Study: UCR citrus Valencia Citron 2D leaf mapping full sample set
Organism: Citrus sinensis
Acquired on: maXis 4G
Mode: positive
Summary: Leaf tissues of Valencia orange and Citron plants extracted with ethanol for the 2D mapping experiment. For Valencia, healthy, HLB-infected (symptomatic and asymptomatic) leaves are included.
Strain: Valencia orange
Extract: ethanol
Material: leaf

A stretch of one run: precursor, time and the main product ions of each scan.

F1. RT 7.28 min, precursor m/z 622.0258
mzs: [393.9653, 209.9098, 367.8176, 556.5153, 267.9467, 419.4124, 290.9161, 251.1214, 335.2703, 600.4249, 232.9146, 556.9713, 295.0268, 335.8591, 385.8807, 287.9479, 518.2305, 246.9154, 416.6674, 227.9109, 268.9147, 300.9732]
intensities: [999, 951, 785, 714, 690, 690, 642, 618, 618, 618, 594, 594, 571, 571, 571, 547, 547, 523, 523, 500, 500, 500]

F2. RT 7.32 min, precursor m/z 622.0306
mzs: [622.0310, 246.9283, 263.0683, 297.0674, 212.9077, 383.8300, 415.9695, 349.8661, 509.4563, 557.9974, 326.3994, 343.0663, 349.9735, 414.0160, 540.0162, 248.9144, 293.8810, 227.1226, 330.9027, 379.4346, 558.0724, 266.9228]
intensities: [999, 181, 124, 124, 117, 113, 113, 110, 106, 99, 96, 92, 92, 92, 92, 89, 89, 85, 81, 81, 81, 78]

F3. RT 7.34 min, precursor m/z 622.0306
mzs: [622.0288, 540.0067, 415.9818, 609.3032, 340.1087, 412.0638, 326.3037, 334.4102, 398.9560, 223.9906, 419.8383, 572.9619, 351.9657, 618.9109, 434.5204, 413.9897, 510.9872, 241.9445, 299.3708, 408.9484, 490.0244, 247.9340]
intensities: [999, 108, 93, 93, 87, 84, 81, 81, 81, 78, 78, 78, 75, 75, 72, 69, 69, 66, 66, 66, 66, 63]

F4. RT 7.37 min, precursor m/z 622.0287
mzs: [622.0319, 397.0526, 206.9571, 540.0065, 202.9159, 330.9510, 581.4738, 409.1797, 195.9092, 431.8466, 558.0162, 232.9230, 447.8052, 306.8810, 331.9484, 456.0057, 610.6459, 245.9334, 256.8609, 341.8192, 442.4275, 321.1156]
intensities: [999, 178, 170, 170, 143, 138, 125, 116, 112, 107, 107, 98, 98, 94, 94, 89, 89, 85, 85, 85, 85, 80]

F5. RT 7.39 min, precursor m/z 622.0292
mzs: [622.0289, 393.9688, 351.9781, 223.9514, 461.1714, 571.6861, 246.9185, 298.9677, 305.9693, 469.8947, 503.0535, 268.9188, 273.0561, 165.9391, 234.9937, 344.9079, 202.8877, 250.9201, 207.0526, 248.9142, 393.0979, 149.0589]
intensities: [999, 311, 133, 124, 116, 116, 112, 108, 108, 108, 108, 104, 104, 100, 95, 95, 91, 91, 87, 87, 87, 79]

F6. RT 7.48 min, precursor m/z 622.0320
mzs: [622.0280, 86.0923, 287.9435, 479.0027, 558.0175, 243.9420, 446.9004, 204.9763, 393.9712, 534.9485, 619.3673, 477.9937, 241.9490, 345.7640, 547.8367, 359.6639, 309.3708, 359.9842, 431.0507, 541.0205, 280.8831, 566.0817]
intensities: [999, 124, 124, 121, 111, 108, 99, 96, 96, 96, 93, 90, 80, 80, 80, 74, 71, 71, 71, 71, 68, 68]

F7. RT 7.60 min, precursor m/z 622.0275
mzs: [622.0294, 493.9933, 267.9373, 477.9992, 548.2852, 568.1824, 400.8751, 515.9462, 528.9813, 530.5238, 225.9312, 540.7961, 308.9963, 379.8085, 407.9267, 475.9894, 540.5909, 208.9252, 413.6724, 604.0504, 285.8330, 292.8409]
intensities: [999, 177, 161, 150, 127, 123, 115, 115, 104, 100, 88, 88, 85, 85, 85, 85, 85, 81, 81, 81, 77, 77]

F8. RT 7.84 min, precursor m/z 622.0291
mzs: [622.0282, 330.9477, 236.0579, 274.8698, 388.7136, 489.0504, 529.2365, 144.0927, 246.9349, 490.8322, 539.9830, 319.2029, 288.9292, 352.8327, 269.9262, 351.9430, 475.9893, 513.7985, 557.6973, 132.0621, 409.8506, 272.9144]
intensities: [999, 142, 133, 129, 129, 117, 117, 105, 105, 105, 105, 97, 93, 93, 89, 89, 85, 85, 85, 81, 81, 77]

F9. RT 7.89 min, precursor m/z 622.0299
mzs: [245.9368, 550.4432, 543.0646, 252.0398, 311.9437, 457.9885, 337.9261, 374.9466, 340.8690, 431.8930, 201.0352, 247.9239, 334.9295, 496.8659, 538.8510, 156.9896, 188.9655, 243.0915, 349.0068, 380.9320, 536.2465, 580.6762]
intensities: [999, 999, 904, 809, 737, 737, 642, 642, 618, 618, 523, 523, 523, 500, 500, 476, 476, 476, 476, 476, 476, 476]

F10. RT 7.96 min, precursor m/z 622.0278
mzs: [622.0315, 540.0193, 607.2536, 200.9377, 127.0355, 366.9126, 287.9934, 527.4956, 343.9194, 344.9156, 390.8154, 419.7899, 444.4246, 494.0064, 148.0333, 346.1192, 434.7633, 583.2120, 594.3647, 315.0649, 402.7807, 405.1956]
intensities: [999, 145, 126, 119, 104, 104, 100, 100, 97, 97, 97, 97, 93, 89, 85, 85, 82, 82, 78, 74, 74, 74]

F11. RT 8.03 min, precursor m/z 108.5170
mzs: [87.0041, 86.0050, 98.0065, 90.9022, 98.9431]
intensities: [999, 685, 294, 186, 176]

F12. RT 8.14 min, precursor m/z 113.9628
mzs: [113.9631, 91.0001, 100.0051, 90.9480, 102.0038, 103.0111, 108.0076, 101.0131, 91.9993, 108.9588, 100.9419, 91.0955, 112.1303, 100.1375]
intensities: [999, 769, 274, 250, 250, 170, 131, 103, 99, 91, 75, 52, 52, 48]

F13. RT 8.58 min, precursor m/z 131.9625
mzs: [121.9655, 131.9626, 123.9637, 103.9548, 108.9330]
intensities: [999, 165, 125, 32, 31]

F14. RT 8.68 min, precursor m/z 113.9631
mzs: [113.9637, 91.0014, 90.9480, 104.0060, 94.0025, 94.9988, 89.9534, 81.9983, 103.9522, 108.9542, 91.9993, 100.0058, 103.0105, 109.9395, 102.9356]
intensities: [999, 546, 374, 343, 176, 154, 145, 128, 119, 114, 101, 101, 79, 70, 66]

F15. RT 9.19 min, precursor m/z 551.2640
mzs: [551.2673, 549.2384, 533.2610, 435.2194, 407.2186, 461.2184, 421.1949, 363.1547, 531.4933, 400.1699, 528.4823, 393.2279, 418.2015, 487.5229, 528.0065, 532.9944, 368.1492, 429.2098, 172.9989, 459.2331, 238.9440, 451.2108]
intensities: [999, 143, 104, 87, 85, 68, 60, 58, 57, 55, 54, 49, 49, 49, 47, 47, 46, 46, 44, 41, 39, 39]

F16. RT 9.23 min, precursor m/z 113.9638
mzs: [91.0014, 113.9647, 103.0090, 91.9986, 100.9386, 100.0042, 108.9577, 82.9956, 101.0022, 111.0166, 90.9504, 102.0020, 103.9451, 85.9910, 104.0099, 92.9425]
intensities: [999, 991, 638, 403, 344, 311, 294, 260, 260, 235, 227, 227, 210, 201, 168, 160]

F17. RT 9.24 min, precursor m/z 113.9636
mzs: [91.0017, 90.9463, 91.9990, 113.9628, 103.0110, 100.0056, 94.0062, 97.0585, 83.9934, 89.9459, 103.9450, 108.9549, 104.0062]
intensities: [999, 553, 482, 437, 348, 165, 125, 125, 107, 103, 103, 85, 67]

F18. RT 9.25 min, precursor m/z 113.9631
mzs: [90.9997, 100.0062, 90.9475, 113.9611, 101.0064, 104.0077, 80.9937, 91.9923, 103.0105, 102.0079, 107.9589, 108.9542, 111.0137, 100.9348, 103.9893, 111.0483, 102.9066, 104.0817]
intensities: [999, 447, 246, 201, 145, 125, 117, 117, 117, 93, 81, 77, 72, 64, 64, 64, 56, 52]

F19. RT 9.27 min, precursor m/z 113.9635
mzs: [91.0017, 104.0091, 113.9624, 103.0139, 90.9496, 99.9917, 92.0058, 81.9961, 99.0069, 100.9421, 100.1400, 91.1186, 103.1082]
intensities: [999, 517, 482, 462, 347, 279, 231, 177, 163, 163, 88, 75, 75]

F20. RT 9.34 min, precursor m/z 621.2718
mzs: [621.2703, 433.1992, 593.2762, 492.2152, 521.2595, 503.2640, 520.2366, 594.2950, 547.2226, 519.2441, 446.2145, 433.1682, 491.2609, 548.2368, 477.2258, 306.9613, 419.2265, 539.9962, 289.9460, 488.2276, 398.2167, 461.2032]
intensities: [999, 154, 142, 114, 88, 78, 72, 70, 69, 67, 64, 58, 58, 56, 54, 51, 51, 51, 48, 48, 46, 46]

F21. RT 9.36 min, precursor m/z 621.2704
mzs: [621.2685, 446.2095, 548.2399, 547.2247, 267.9458, 593.2810, 519.2292, 512.7158, 434.2604, 387.1519, 392.3322, 403.1474, 475.2163, 474.4728, 549.2562, 410.1310, 521.2698, 402.1448, 447.2141, 478.2047, 540.0114, 499.5864]
intensities: [999, 305, 204, 201, 154, 134, 131, 112, 101, 92, 90, 90, 90, 87, 87, 84, 84, 78, 78, 78, 76, 73]

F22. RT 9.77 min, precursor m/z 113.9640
mzs: [100.0050, 103.0101, 90.9976, 104.0058, 82.9965, 92.9984, 111.0185, 81.9951, 90.9441, 89.9543]
intensities: [999, 937, 656, 640, 453, 437, 437, 421, 359, 203]

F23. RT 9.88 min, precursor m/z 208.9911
mzs: [185.9735, 139.9703, 127.9500, 123.9738, 112.0479, 143.9926, 169.9616, 125.9532, 126.9366, 144.9457, 154.9394, 167.9663, 171.9604, 141.9808, 205.9710, 83.9586]
intensities: [999, 236, 199, 185, 171, 148, 134, 130, 125, 116, 111, 111, 83, 79, 79, 55]

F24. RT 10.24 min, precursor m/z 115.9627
mzs: [91.9986, 92.9987, 104.0076, 102.0053, 101.0062, 105.0071, 110.9606, 82.9945]
intensities: [999, 686, 487, 394, 248, 154, 126, 93]

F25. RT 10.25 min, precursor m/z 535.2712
mzs: [535.2679, 434.2425, 507.2679, 447.2194, 435.2503, 419.2237, 403.1861, 405.2021, 105.0330, 469.1813, 460.2272, 406.2136, 291.8576, 508.2775, 517.1255, 434.6941, 451.0969, 141.9628, 339.1556, 462.1805, 490.2702, 418.1782]
intensities: [999, 124, 106, 98, 91, 66, 57, 46, 42, 39, 38, 36, 33, 32, 32, 30, 30, 29, 29, 29, 29, 28]

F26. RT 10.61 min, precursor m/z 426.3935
mzs: [408.3855, 426.3973, 242.2848, 184.1357, 138.1258, 409.3860, 380.3786, 166.1242, 93.0725, 301.8545, 187.1291, 310.3029, 402.9869, 364.1943, 97.0638, 100.1188]
intensities: [999, 952, 583, 518, 324, 178, 133, 99, 84, 73, 63, 60, 55, 50, 47, 47]

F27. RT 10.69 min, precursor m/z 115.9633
mzs: [104.0087, 93.0001, 102.0033, 91.9978, 101.0054, 87.9920, 114.0049, 105.0092, 93.9578, 115.9622, 109.9426, 103.9537]
intensities: [999, 725, 598, 547, 350, 229, 210, 172, 153, 153, 140, 83]

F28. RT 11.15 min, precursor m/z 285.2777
mzs: [285.2820, 267.2692, 185.1145, 226.9805, 85.1028, 194.8686, 171.1025, 103.0737, 227.8867, 248.1414, 229.2179, 265.2426, 238.1300, 173.1537, 264.8909, 281.0168]
intensities: [999, 88, 72, 70, 66, 61, 55, 53, 50, 50, 48, 44, 42, 37, 37, 31]

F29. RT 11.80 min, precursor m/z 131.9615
mzs: [121.9660, 131.9610, 123.9647]
intensities: [999, 184, 110]

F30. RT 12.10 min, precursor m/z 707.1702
mzs: [707.1662, 371.0950, 372.0967, 286.0182, 287.0199, 346.0077, 215.9894, 177.0081, 223.0595, 373.1014, 436.7850, 447.1060, 357.0625, 432.0779, 625.6755, 444.9649, 641.7670, 702.8784, 285.0327, 319.7644, 343.0162, 698.1143]
intensities: [999, 144, 121, 118, 115, 115, 101, 95, 95, 86, 83, 72, 69, 66, 66, 63, 63, 63, 58, 58, 58, 58]
